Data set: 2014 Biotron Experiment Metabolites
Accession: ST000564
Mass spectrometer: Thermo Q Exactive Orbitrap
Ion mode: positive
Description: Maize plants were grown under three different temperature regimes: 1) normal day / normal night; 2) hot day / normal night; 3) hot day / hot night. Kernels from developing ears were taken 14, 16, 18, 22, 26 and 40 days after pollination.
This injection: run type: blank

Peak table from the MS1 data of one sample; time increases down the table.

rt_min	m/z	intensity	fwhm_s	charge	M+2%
12.62	85.068	4.2e4	6	-	-
12.62	112.040	4.2e4	3	-	-
12.63	310.235	1.4e5	4	1	-
12.64	288.254	3.7e5	5	1	-
12.64	329.232	7.6e4	7	-	-
12.64	296.259	4.2e4	9	-	-
12.65	351.215	4.2e4	11	-	-
12.65	102.045	3.8e4	8	-	-
12.65	137.530	4.4e4	9	-	-
12.67	83.041	2.1e5	4	-	-
12.67	83.077	7.1e4	8	-	-
12.67	112.040	4.3e4	2	-	-
12.67	111.538	5.0e4	9	-	-
12.68	126.078	1.3e5	6	-	-
12.68	347.170	6.4e4	4	-	-
12.68	290.210	4.7e4	5	-	-
12.68	294.939	4.3e4	101	-	-
12.70	110.522	2.8e5	3	-	-
12.70	193.123	1.3e5	5	-	-
12.70	269.211	1.1e5	9	-	-
12.71	278.209	4.6e4	13	-	-
12.71	384.296	3.7e4	6	-	-
12.71	181.118	5.7e4	5	-	-
12.71	85.068	3.9e4	2	-	-
12.72	363.330	2.4e5	7	-	-
12.72	189.607	1.1e5	4	2	-
12.72	256.227	5.9e4	11	-	-
12.72	337.236	4.0e4	10	-	-
12.72	270.215	3.7e4	4	-	-
12.72	111.117	3.9e5	4	1	-
12.72	217.180	3.1e5	4	1	-
12.72	202.208	8.8e4	6	-	-
12.73	112.520	3.7e4	16	-	-
12.74	209.154	7.5e4	4	-	-
12.75	83.053	1.9e5	7	-	-
12.75	101.060	8.0e4	7	-	-
12.75	371.328	5.9e4	6	-	-
12.75	179.107	1.2e5	5	-	-
12.75	406.292	5.3e4	5	-	-
12.76	310.259	3.0e5	4	1	71
12.76	89.507	2.4e5	4	-	-
12.76	315.215	8.7e4	4	-	-
12.76	298.274	7.2e4	8	-	-
12.76	370.306	5.5e4	4	-	-
12.77	85.068	4.5e4	4	-	-
12.77	268.227	4.3e4	12	-	-
12.77	479.297	4.1e4	9	-	-
12.78	110.522	2.8e5	15	-	-
12.79	308.220	5.2e4	4	-	-
12.79	336.251	9.7e4	5	-	-
12.81	320.256	8.3e4	7	-	-
12.81	223.170	7.6e4	32	-	-
12.81	89.507	2.2e5	7	-	-
12.81	217.105	4.7e4	11	-	-
12.81	311.126	4.5e4	5	-	-
12.83	112.039	4.4e4	2	-	-
12.84	332.220	1.4e5	8	1	-
12.85	126.078	1.3e5	9	-	-
12.85	344.316	4.8e4	4	-	-
12.86	198.185	1.4e5	6	-	-
12.86	366.298	7.8e4	4	-	-
12.87	158.964	1.3e5	7	-	-
12.87	290.209	4.5e4	6	-	-
12.88	241.178	4.5e5	4	1	-
12.88	244.227	1.7e5	4	-	-
12.88	250.238	6.1e4	4	-	-
12.88	83.053	1.7e5	3	-	-
12.88	228.612	5.2e4	4	-	-
12.88	264.253	5.1e4	4	-	-
12.88	145.123	3.8e4	4	-	-
12.89	208.099	1.6e5	4	2	-
12.89	101.061	7.7e4	5	-	-
12.89	112.040	3.9e4	6	-	-
12.89	214.253	8.0e4	21	-	-
12.89	339.154	7.8e4	3	-	-
12.90	230.248	2.1e5	30	1	-
12.90	281.248	1.3e5	4	-	-
12.90	219.138	9.4e4	4	-	-
12.90	186.186	7.1e4	6	-	-
12.90	270.243	4.2e4	7	-	-
12.91	299.258	1.9e5	5	1	-
12.91	83.053	1.4e5	2	-	-
12.91	317.268	6.0e4	4	-	-
12.91	339.251	4.4e4	3	-	-
12.91	269.211	1.1e5	5	1	-
12.92	294.243	1.5e5	10	-	-
12.93	89.507	2.0e5	5	-	-
12.93	296.230	5.2e4	4	-	-
12.93	219.175	5.0e4	4	-	-
12.94	370.306	4.5e4	6	-	-
12.95	295.227	2.1e5	7	-	-
12.95	113.036	4.7e4	13	-	-
12.95	112.040	3.7e4	4	-	-
12.95	334.235	4.8e5	5	1	-
12.95	336.251	4.2e5	5	1	-
12.95	314.269	2.4e5	5	1	-
12.95	312.254	1.4e5	5	1	-
12.96	296.259	5.6e4	5	-	-
12.99	280.264	1.3e5	7	1	-
12.99	85.068	4.1e4	3	-	-
13.00	320.256	1.1e5	8	1	-
13.00	271.146	4.5e4	27	-	-
13.00	158.964	1.3e5	8	-	-
13.00	281.041	4.0e4	4	-	-
13.00	500.275	4.0e4	3	-	-
13.01	112.040	5.8e4	2	-	-
13.01	227.201	4.6e4	7	-	-
13.01	130.509	3.7e4	15	-	-
13.02	478.293	3.9e5	3	1	-
13.02	89.507	1.8e5	2	-	-
13.03	90.526	4.6e5	4	-	-
13.03	502.293	5.8e4	3	-	-
13.04	251.164	4.1e4	4	-	-
13.04	253.141	3.8e4	6	-	-
13.04	366.299	3.8e4	6	-	-
13.05	231.159	1.0e5	4	-	-
13.05	110.522	2.8e5	33	-	-
13.05	89.507	1.9e5	2	-	-
13.06	299.219	4.0e4	4	-	-
13.07	83.053	2.2e5	9	-	-
13.07	111.541	1.5e5	31	-	-
13.07	390.298	4.5e4	10	-	-
13.07	84.045	1.5e5	262	-	-
13.07	83.049	6.1e4	5	-	-
13.08	317.268	9.9e4	5	-	-
13.08	101.061	7.3e4	3	-	-
13.08	219.138	9.8e4	4	-	-
13.08	281.248	9.2e4	5	-	-
13.08	85.068	3.9e4	6	-	-
13.09	299.258	2.5e5	5	1	-
13.09	89.507	2.0e5	3	-	-
13.09	335.219	1.8e5	5	1	-
13.09	171.102	4.5e4	6	-	-
13.09	234.162	5.8e4	4	-	-
13.12	83.045	1.0e5	13	-	-
13.12	83.077	6.2e4	14	-	-
13.13	215.164	5.0e4	5	-	-
13.14	205.159	4.9e4	37	-	-
13.14	333.204	6.2e4	20	-	-
13.16	81.521	4.5e5	1	-	-
13.16	297.242	7.4e4	8	-	-
13.16	258.243	6.6e4	4	-	-
13.16	85.068	3.9e4	5	-	-
13.17	478.293	9.8e4	3	-	-
13.17	259.190	7.2e4	4	-	-
13.18	101.061	7.4e4	4	-	-
13.18	127.051	4.8e4	76	-	-
13.19	161.071	3.7e4	7	-	-
13.19	81.521	4.6e5	1	-	-
13.19	310.238	6.8e4	8	-	-
13.19	112.040	3.6e4	7	-	-
13.20	542.322	6.0e4	4	-	-
13.21	520.341	4.5e5	4	1	-
13.21	89.507	2.0e5	8	-	-
13.21	292.225	4.8e4	5	-	-
13.21	270.243	3.9e4	6	-	-
13.21	337.236	3.8e4	9	-	-
13.21	216.923	3.6e4	52	-	-
13.21	332.220	1.2e5	7	1	-
13.21	197.190	7.2e4	13	-	-
13.21	70.066	4.5e4	28	-	-
13.21	91.028	3.7e4	4	-	-
13.22	94.041	9.3e4	111	-	-
13.22	138.092	4.6e4	48	-	-
13.22	112.040	4.5e4	7	-	-
13.22	85.068	4.2e4	6	-	-
13.22	279.647	4.1e4	4	-	-
13.22	295.227	2.5e5	11	1	-
13.22	315.253	7.1e4	5	-	-
13.23	179.107	4.3e4	6	-	-
13.23	81.521	4.5e5	3	-	-
13.25	209.154	1.8e5	5	-	-
13.26	82.023	4.4e4	9	-	-
13.26	81.521	3.9e5	3	-	-
13.26	239.128	2.3e5	4	-	-
13.26	89.507	1.9e5	2	-	-
13.26	295.191	1.3e5	6	-	-
13.26	522.356	9.0e4	35	-	-
13.27	316.224	1.4e5	19	-	-
13.27	158.964	1.4e5	89	-	-
13.27	174.068	6.1e4	3	-	-
13.27	194.581	5.9e4	2	-	-
13.27	114.030	3.7e4	56	-	-
13.27	227.128	4.1e4	9	-	-
13.28	291.253	3.9e4	11	-	-
13.28	141.091	1.1e5	7	-	-
13.29	101.061	7.1e4	4	-	-
13.29	308.279	6.7e4	9	-	-
13.29	217.123	4.6e4	9	-	-
13.30	83.053	1.6e5	6	-	-
13.30	313.236	1.1e5	15	-	-
13.30	197.154	4.8e4	7	-	-
13.31	255.232	4.6e4	20	-	-
13.32	113.071	3.1e5	173	-	-
13.32	280.264	1.9e5	13	1	-
13.32	320.256	1.4e5	7	1	-
13.32	120.081	5.7e4	132	-	-
13.33	149.071	5.9e4	84	-	-
13.34	89.507	1.7e5	3	-	-
13.34	126.078	1.5e5	26	-	-
